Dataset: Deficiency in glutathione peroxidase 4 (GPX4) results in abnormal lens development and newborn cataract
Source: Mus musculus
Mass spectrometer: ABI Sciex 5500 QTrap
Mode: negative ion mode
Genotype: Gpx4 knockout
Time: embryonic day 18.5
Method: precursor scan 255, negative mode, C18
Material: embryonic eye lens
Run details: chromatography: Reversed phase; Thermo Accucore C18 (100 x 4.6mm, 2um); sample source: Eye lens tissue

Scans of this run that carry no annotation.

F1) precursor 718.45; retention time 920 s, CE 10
mz,intensity
255.23,100
255.81,6
319.02,9
337.05,9
367.96,3
372.91,4
374.00,3
390.17,4
428.93,5
432.92,5
437.02,7
462.21,5
464.90,7
470.90,4
473.05,8
475.09,4
480.24,25
480.84,6
490.90,8
537.89,4
546.90,3
549.04,5
634.95,5
658.90,3
678.87,9
698.90,7
718.39,20
718.85,18

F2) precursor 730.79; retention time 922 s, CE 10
mz,intensity
255.22,56
306.93,14
311.13,16
350.94,19
357.01,16
403.24,15
418.89,18
420.93,25
434.88,19
464.95,16
466.99,22
474.27,17
480.93,22
492.25,100
504.88,14
506.94,15
523.00,27
526.92,18
546.86,22
564.93,14
582.81,18
586.97,17
590.89,26
650.88,22
670.87,28
710.91,22
730.84,32
730.98,19

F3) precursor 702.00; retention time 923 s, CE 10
mz,intensity
300.09,43
318.93,14
353.91,16
356.00,21
365.05,14
396.15,17
397.94,17
399.99,29
402.05,17
410.02,20
413.98,17
437.12,24
449.96,23
473.99,17
493.94,59
497.92,41
513.90,21
518.08,34
533.97,21
552.95,21
561.86,43
562.17,20
581.89,34
601.88,24
613.94,16
641.89,21
681.93,34
701.96,100

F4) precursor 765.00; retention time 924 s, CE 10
mz,intensity
255.23,48
310.96,31
331.05,35
335.05,28
355.10,19
392.95,45
404.94,24
410.94,22
416.02,19
447.01,20
460.90,30
465.08,24
466.28,100
480.95,22
500.91,28
517.91,19
520.92,37
534.89,19
539.03,35
560.91,31
664.91,20
684.85,35
704.44,33
704.89,20
705.45,56
724.88,24
744.90,41
764.92,81

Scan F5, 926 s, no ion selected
mz,intensity
301.71,3
339.50,3
703.40,11
718.42,30
730.67,7
746.03,28
750.70,4
764.96,21
778.80,78
791.03,20
806.23,100
833.19,3

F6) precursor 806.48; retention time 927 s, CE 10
mz,intensity
255.24,51
255.68,5
256.23,6
283.24,9
283.53,5
462.33,4
490.29,5
508.28,49
508.82,5
746.40,100

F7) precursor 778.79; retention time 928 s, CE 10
mz,intensity
255.24,100
480.25,19
504.87,7
596.96,5
718.41,61
718.84,3
719.20,7
778.86,6

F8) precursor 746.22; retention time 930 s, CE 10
mz,intensity
255.21,67
283.20,47
358.96,44
393.86,18
409.00,20
413.98,11
476.90,13
508.25,60
509.99,100
565.86,22
595.84,9
605.87,13
645.92,4
661.97,13
725.86,67
746.40,13
746.61,18

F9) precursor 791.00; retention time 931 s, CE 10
mz,intensity
255.25,35
256.35,5
318.98,4
395.02,4
403.17,15
418.91,6
436.95,5
466.24,5
474.29,26
475.27,5
488.87,6
491.06,7
492.25,100
492.98,6
493.27,24
499.15,4
538.97,4
554.90,4
587.09,4
624.96,6
626.86,4
650.96,6
690.86,4
730.44,43
731.42,26
750.87,6
770.85,6
790.83,12

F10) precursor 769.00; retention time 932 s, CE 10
mz,intensity
314.96,27
370.95,50
399.07,23
425.03,23
438.92,23
468.99,40
496.90,23
514.94,31
525.00,35
528.93,21
536.90,20
542.95,30
544.86,39
564.95,35
568.85,20
584.96,49
604.91,33
608.96,39
622.91,20
624.90,25
628.85,51
648.86,36
668.85,39
705.00,34
708.90,33
728.92,32
748.87,39
768.89,100

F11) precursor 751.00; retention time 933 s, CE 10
mz,intensity
359.04,23
360.96,23
364.99,28
368.98,25
442.94,32
457.95,23
458.98,30
484.89,21
486.98,34
502.94,20
505.01,30
526.96,40
534.96,21
544.86,30
564.87,32
566.93,40
570.96,37
572.88,34
586.96,21
610.95,31
624.90,31
626.91,34
630.91,53
670.86,45
690.85,40
710.92,58
730.87,68
750.86,100

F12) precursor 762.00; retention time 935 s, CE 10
mz,intensity
255.20,10
310.18,13
338.05,10
387.24,41
405.22,72
406.25,22
406.99,11
427.94,11
459.94,10
464.20,26
467.94,16
497.96,10
499.90,10
505.96,19
518.07,10
535.98,10
537.93,13
577.90,33
581.95,11
598.00,16
601.91,28
681.96,18
701.90,13
702.39,12
715.43,100
716.41,36
741.94,23
761.90,56

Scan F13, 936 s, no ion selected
mz,intensity
321.83,4
341.00,4
359.03,7
378.00,3
701.73,10
718.24,26
731.35,10
745.45,33
764.97,11
778.95,87
791.03,31
806.39,100
833.51,4
861.75,4

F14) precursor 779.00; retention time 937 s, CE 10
mz,intensity
255.22,100
255.59,9
256.34,13
461.96,20
465.05,9
468.92,10
480.22,36
494.87,9
508.90,13
542.92,9
545.13,14
554.93,13
564.86,14
572.95,13
574.95,9
598.91,10
612.95,34
619.06,11
632.92,17
638.90,13
652.95,18
659.19,10
678.98,18
718.44,37
719.00,14
719.40,46
758.93,19
778.92,23

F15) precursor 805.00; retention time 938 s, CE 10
mz,intensity
255.21,87
256.26,12
281.23,39
281.76,8
282.27,8
304.98,8
316.95,8
324.93,7
414.92,14
436.91,19
480.21,15
480.90,22
481.21,13
506.23,38
507.26,14
533.07,11
544.88,10
552.93,9
554.91,8
560.88,9
620.90,9
625.05,8
640.94,9
744.43,100
744.84,8
745.43,65
764.96,20
804.95,33

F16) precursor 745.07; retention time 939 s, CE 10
mz,intensity
281.24,56
282.29,29
348.90,24
355.02,40
394.93,26
396.95,67
407.35,24
440.94,28
464.94,43
471.04,28
472.97,27
480.93,25
492.88,25
520.93,31
526.94,36
540.95,43
578.88,25
584.96,33
620.92,38
624.94,26
636.87,43
644.93,44
664.98,43
684.89,51
704.94,38
724.91,76
744.89,100
745.45,49

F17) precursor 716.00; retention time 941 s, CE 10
mz,intensity
255.27,42
281.20,76
328.01,30
339.04,20
383.93,23
387.23,58
389.92,24
409.09,24
411.95,20
422.91,28
425.90,27
448.01,28
452.30,38
469.92,22
471.94,27
478.05,64
485.91,22
555.90,24
575.90,78
595.85,59
602.00,36
615.92,30
635.85,76
655.91,27
675.84,35
695.88,36
715.90,100
716.17,31

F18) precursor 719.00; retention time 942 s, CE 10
mz,intensity
255.23,82
375.07,40
386.90,30
395.00,38
398.97,51
402.91,31
416.92,42
424.88,38
426.93,38
446.83,31
454.98,86
467.10,45
468.97,35
474.93,50
490.88,52
500.94,45
514.90,70
532.94,39
534.91,60
538.90,35
554.95,60
594.93,52
618.93,56
638.88,54
658.91,45
678.92,30
698.90,44
718.88,100

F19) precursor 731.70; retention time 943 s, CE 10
mz,intensity
255.20,68
256.22,23
374.10,17
386.03,17
386.92,24
398.01,21
403.18,24
447.90,30
467.89,69
492.23,62
493.27,87
493.77,89
495.98,17
497.86,25
511.90,27
531.97,20
535.92,25
568.10,34
571.95,34
611.86,27
625.70,59
631.91,38
651.85,39
671.90,61
691.94,28
711.90,55
731.44,96
731.91,100

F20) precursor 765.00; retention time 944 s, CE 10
mz,intensity
255.19,26
323.25,46
365.05,20
374.97,18
384.94,24
389.05,36
466.32,100
467.21,21
476.89,20
491.01,19
500.88,31
516.99,23
532.97,25
558.91,19
560.88,32
578.88,19
600.99,35
604.91,32
616.84,18
619.00,29
624.90,57
664.86,23
704.41,45
705.39,27
724.80,21
744.87,24
764.81,95
765.03,24

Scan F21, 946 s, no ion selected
mz,intensity
341.65,9
358.90,8
379.62,5
492.23,4
703.06,13
718.17,43
746.31,34
764.41,7
778.73,84
791.16,22
806.11,100
834.58,12

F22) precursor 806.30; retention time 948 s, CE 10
mz,intensity
255.25,73
283.29,23
311.35,3
480.21,4
498.00,3
508.26,36
725.89,9
746.41,100

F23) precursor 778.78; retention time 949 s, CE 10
mz,intensity
255.23,100
255.63,5
315.05,10
316.99,10
358.95,4
408.95,7
430.99,5
438.91,3
451.05,6
457.04,4
462.22,6
464.24,6
474.95,5
480.21,46
480.91,20
514.90,5
532.96,7
536.95,4
542.92,10
554.90,4
594.85,10
652.94,6
654.85,5
658.85,18
679.05,4
718.37,75
719.19,24
778.91,9

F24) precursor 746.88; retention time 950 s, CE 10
mz,intensity
255.21,41
283.21,14
299.40,32
326.93,13
337.08,18
345.01,8
380.95,29
396.91,11
419.00,8
436.87,8
439.10,12
446.94,11
477.00,32
478.91,8
482.91,18
490.95,21
498.91,16
500.99,13
502.94,20
522.91,12
523.12,9
535.00,16
602.91,22
626.95,26
687.00,16
706.85,22
726.86,16
746.87,100

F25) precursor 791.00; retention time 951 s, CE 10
mz,intensity
255.24,39
255.68,16
324.90,12
340.98,8
371.01,7
375.00,12
379.01,9
403.23,19
450.94,7
454.92,7
474.24,21
492.26,100
493.24,11
520.85,7
522.86,8
524.95,7
566.94,11
586.99,26
590.88,7
606.91,8
626.89,7
650.91,11
690.88,11
730.38,46
730.89,7
731.43,35
790.92,14
791.36,8

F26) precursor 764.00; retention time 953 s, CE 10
mz,intensity
255.27,29
355.11,8
377.17,18
383.87,7
399.98,8
407.20,8
433.97,9
436.88,14
448.26,17
457.90,8
466.24,100
499.97,8
520.01,13
540.01,10
553.92,9
563.56,14
579.97,8
587.94,8
604.10,8
643.95,7
663.93,10
683.96,8
703.92,13
704.40,43
717.51,34
718.41,14
723.87,7
763.89,33

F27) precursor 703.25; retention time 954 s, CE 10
mz,intensity
328.98,47
349.05,32
362.28,58
390.92,31
398.95,34
418.96,27
424.95,23
433.00,56
434.93,20
437.11,39
438.99,31
450.94,19
458.90,51
478.92,45
498.95,23
518.92,30
522.96,29
524.95,20
536.88,26
542.91,22
558.90,26
577.00,19
582.92,62
622.87,69
642.88,41
662.85,35
682.89,32
702.90,100

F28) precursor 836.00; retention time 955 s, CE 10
mz,intensity
255.16,12
310.36,12
311.27,100
312.31,67
434.96,14
456.96,14
465.11,11
490.17,12
492.25,18
495.99,24
504.95,12
507.15,12
523.86,18
547.98,11
551.88,24
582.20,14
586.00,12
592.06,54
611.82,13
614.90,17
669.97,17
671.80,17
711.93,14
730.39,20
735.83,20
775.90,47
795.91,50
835.94,62

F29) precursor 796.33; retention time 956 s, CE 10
mz,intensity
255.20,26
302.06,23
312.15,19
315.94,22
332.98,15
342.94,18
354.98,19
377.35,19
391.94,18
420.11,17
441.88,21
447.89,19
453.87,32
480.15,18
480.85,18
488.00,18
490.00,23
509.90,17
511.88,19
541.92,20
592.02,16
695.88,24
715.95,26
735.90,28
746.38,27
755.92,16
776.01,29
796.43,100

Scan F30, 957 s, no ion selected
mz,intensity
301.00,3
322.33,5
332.25,3
340.38,14
358.47,13
367.29,4
405.57,8
513.00,7
527.77,5
701.08,7
718.48,55
730.74,13
745.58,41
764.90,16
778.73,100
791.26,36
806.10,96

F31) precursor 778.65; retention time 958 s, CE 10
mz,intensity
255.24,100
255.73,5
462.20,6
467.02,3
480.24,39
486.86,3
504.93,4
508.85,4
516.89,3
598.94,6
658.84,6
718.43,80
718.95,11
738.96,3

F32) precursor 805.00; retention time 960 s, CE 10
mz,intensity
255.27,19
256.29,16
281.30,100
282.25,54
323.16,16
350.92,21
357.00,14
377.05,16
379.08,18
434.91,12
439.80,18
480.23,30
481.14,26
506.25,39
507.27,11
540.91,16
552.87,11
556.86,14
607.87,18
620.86,25
624.92,12
699.26,14
744.40,88
744.82,28
745.50,37
764.86,28
784.90,23
804.85,61

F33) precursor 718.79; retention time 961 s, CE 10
mz,intensity
255.24,74
382.95,19
386.98,21
404.99,22
410.95,19
419.00,20
426.85,16
445.00,13
454.88,15
462.96,15
468.89,16
494.91,20
512.96,20
514.93,25
518.90,36
534.97,23
538.94,21
554.91,17
558.89,36
574.96,17
578.83,19
598.92,21
638.98,21
658.94,18
678.87,30
698.85,41
718.45,21
718.89,100

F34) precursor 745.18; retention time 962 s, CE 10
mz,intensity
322.99,22
335.00,29
340.98,36
348.95,27
356.97,20
392.95,22
412.92,31
432.90,19
438.94,29
460.90,19
467.04,19
478.93,22
480.95,20
483.04,18
520.95,24
540.90,42
564.86,39
580.89,39
600.87,27
624.85,27
644.90,25
664.92,22
684.87,25
704.89,29
724.85,30
725.05,36
744.85,100
745.42,46

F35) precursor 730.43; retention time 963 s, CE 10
mz,intensity
255.20,30
302.96,10
309.47,18
333.08,10
338.06,9
375.99,12
396.90,8
402.92,12
403.22,15
420.00,10
438.95,12
442.95,8
445.94,10
466.21,10
474.25,26
477.95,8
492.23,100
502.92,10
503.91,13
505.95,9
538.84,14
546.89,11
564.98,9
566.97,11
610.05,8
669.90,11
690.97,17
730.42,33

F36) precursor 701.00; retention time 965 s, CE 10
mz,intensity
281.29,36
341.00,25
348.95,33
352.90,25
364.97,33
366.95,35
377.04,41
421.02,46
429.00,29
436.19,29
444.92,27
456.91,36
476.93,41
496.94,42
513.00,31
514.92,30
516.91,37
520.88,30
524.93,25
534.93,30
536.92,32
556.86,26
561.00,31
620.95,46
640.92,100
680.89,47
681.12,33
700.90,85

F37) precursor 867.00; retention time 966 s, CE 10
mz,intensity
341.08,27
349.05,26
356.95,35
432.95,35
438.85,30
451.05,34
496.90,30
498.89,24
519.86,45
534.95,54
538.93,35
548.89,49
553.00,27
564.91,41
572.94,25
578.86,50
588.91,25
596.89,26
600.86,25
606.86,34
628.86,36
667.00,27
686.88,30
722.78,39
806.84,29
826.81,43
846.81,40
866.89,100

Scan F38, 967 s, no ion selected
mz,intensity
319.36,7
335.00,9
358.98,8
366.33,3
388.68,10
404.95,12
441.00,10
447.90,6
706.75,3
718.33,29
745.55,37
770.00,3
778.95,72
791.00,26
805.89,100
833.36,3

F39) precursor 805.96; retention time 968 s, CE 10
mz,intensity
255.23,100
256.32,16
281.26,30
282.27,32
283.28,32
309.30,5
364.02,7
370.06,6
411.88,6
464.22,9
480.20,15
480.44,15
481.29,12
506.44,11
507.24,16
508.26,15
509.85,11
517.85,11
559.97,9
562.00,20
586.85,11
602.00,13
645.92,13
725.95,15
745.39,84
746.44,76
765.88,12
805.89,7

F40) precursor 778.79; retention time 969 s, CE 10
mz,intensity
227.29,7
255.23,100
255.71,8
364.95,3
377.04,4
393.02,9
409.10,5
412.91,3
436.83,6
462.24,6
480.20,34
480.69,6
481.06,5
494.81,7
506.92,7
514.91,9
518.90,3
529.95,4
532.94,8
554.86,3
572.85,7
579.00,10
678.90,7
718.40,73
719.11,5
738.85,5
758.89,6
778.91,18

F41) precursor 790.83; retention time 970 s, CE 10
mz,intensity
255.25,48
255.72,5
325.11,4
351.01,4
377.15,9
403.16,11
416.95,3
466.28,5
474.28,32
482.95,5
487.00,3
492.26,100
492.67,10
502.80,3
522.80,3
524.89,3
540.91,4
546.85,5
561.01,8
568.90,3
596.95,4
610.90,3
683.00,5
690.96,4
730.42,79
730.89,7
770.91,4
790.84,10

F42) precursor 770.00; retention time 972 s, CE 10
mz,intensity
281.21,37
309.33,18
380.00,16
393.98,17
400.90,22
481.93,16
485.89,22
495.94,21
501.95,17
506.01,22
509.95,17
525.93,26
535.95,27
537.90,26
538.91,17
559.90,18
566.05,16
569.94,22
585.91,16
589.97,18
609.90,25
645.97,21
649.92,29
689.86,34
709.99,64
729.89,38
749.93,42
769.95,100

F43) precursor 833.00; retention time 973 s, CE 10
mz,intensity
281.25,38
282.28,6
283.24,27
309.28,62
310.35,10
333.19,5
354.98,8
380.95,5
419.19,7
451.90,6
508.22,27
508.89,10
542.99,6
544.83,6
568.81,4
588.80,9
608.97,10
624.90,5
628.86,4
712.85,5
746.78,12
752.90,6
772.46,100
773.03,6
773.42,44
792.85,5
812.93,5
832.83,11

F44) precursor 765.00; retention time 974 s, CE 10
mz,intensity
255.21,23
320.95,24
349.04,26
360.96,30
377.01,22
430.96,29
450.96,31
466.26,49
480.91,32
490.95,23
500.86,23
512.98,26
516.97,26
520.92,35
536.89,23
540.89,41
560.90,33
566.92,26
577.04,22
580.91,42
600.90,26
604.85,41
620.91,34
640.92,27
684.89,32
724.89,29
744.86,58
764.92,100

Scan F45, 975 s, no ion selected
mz,intensity
302.27,5
339.21,5
353.92,5
358.87,12
379.25,4
404.88,5
413.21,5
426.53,5
440.29,5
579.75,4
674.44,4
688.00,7
702.20,5
717.78,16
730.80,12
746.23,23
765.32,3
771.40,3
779.02,100
791.03,14
805.59,92
833.30,10

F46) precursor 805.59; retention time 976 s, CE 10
mz,intensity
255.23,30
256.29,26
281.30,17
282.25,16
426.91,5
480.28,27
481.21,5
481.44,4
506.24,3
507.27,23
520.90,6
529.88,4
705.10,5
745.41,100
745.90,5

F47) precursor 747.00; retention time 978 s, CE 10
mz,intensity
255.21,45
326.95,25
342.96,50
358.90,18
359.15,25
406.94,20
417.30,25
437.08,30
453.00,30
456.88,18
474.90,27
476.92,27
477.40,25
482.89,28
486.98,23
500.94,27
507.02,73
520.97,20
522.89,23
542.97,100
582.86,20
601.00,30
627.01,20
638.85,65
646.90,35
666.91,70
726.92,83
746.93,83

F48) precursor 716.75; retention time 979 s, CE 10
mz,intensity
255.25,31
281.23,40
318.98,16
346.98,26
352.97,22
359.01,20
383.10,27
396.98,22
399.00,18
452.92,27
454.94,22
464.89,24
472.92,29
492.95,22
501.02,18
504.99,21
510.89,28
525.05,20
532.79,22
550.92,21
576.90,18
596.95,21
636.93,29
656.90,28
676.89,19
696.91,58
716.49,100
716.92,84

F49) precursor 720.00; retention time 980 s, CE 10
mz,intensity
255.19,22
321.94,22
351.95,11
387.92,13
395.99,13
407.92,12
449.91,12
472.05,17
476.10,14
485.96,15
499.97,15
516.02,13
533.80,13
535.95,24
551.05,15
555.95,20
559.94,17
572.00,17
579.94,27
591.95,13
599.93,28
612.04,13
619.91,24
639.94,22
659.87,37
679.87,28
699.96,41
719.90,100

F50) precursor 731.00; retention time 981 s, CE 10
mz,intensity
338.99,31
353.00,28
408.97,37
414.93,26
438.92,33
452.88,31
454.99,24
460.89,27
466.88,33
478.94,38
482.94,30
484.89,65
486.92,30
492.25,42
500.95,24
524.91,33
526.93,63
546.88,25
566.89,27
583.06,47
610.95,29
622.91,24
630.91,67
650.93,34
670.97,53
690.87,38
710.94,28
730.91,100

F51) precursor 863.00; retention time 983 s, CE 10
mz,intensity
319.08,28
338.25,33
338.97,28
339.39,34
363.03,27
406.99,47
440.98,34
520.85,26
569.95,26
570.95,41
572.91,33
578.91,26
596.89,60
612.84,28
618.90,69
638.97,86
642.94,29
644.86,28
656.87,44
676.95,35
678.99,29
699.00,28
722.90,35
802.51,100
802.87,28
822.89,34
842.83,28
862.85,60
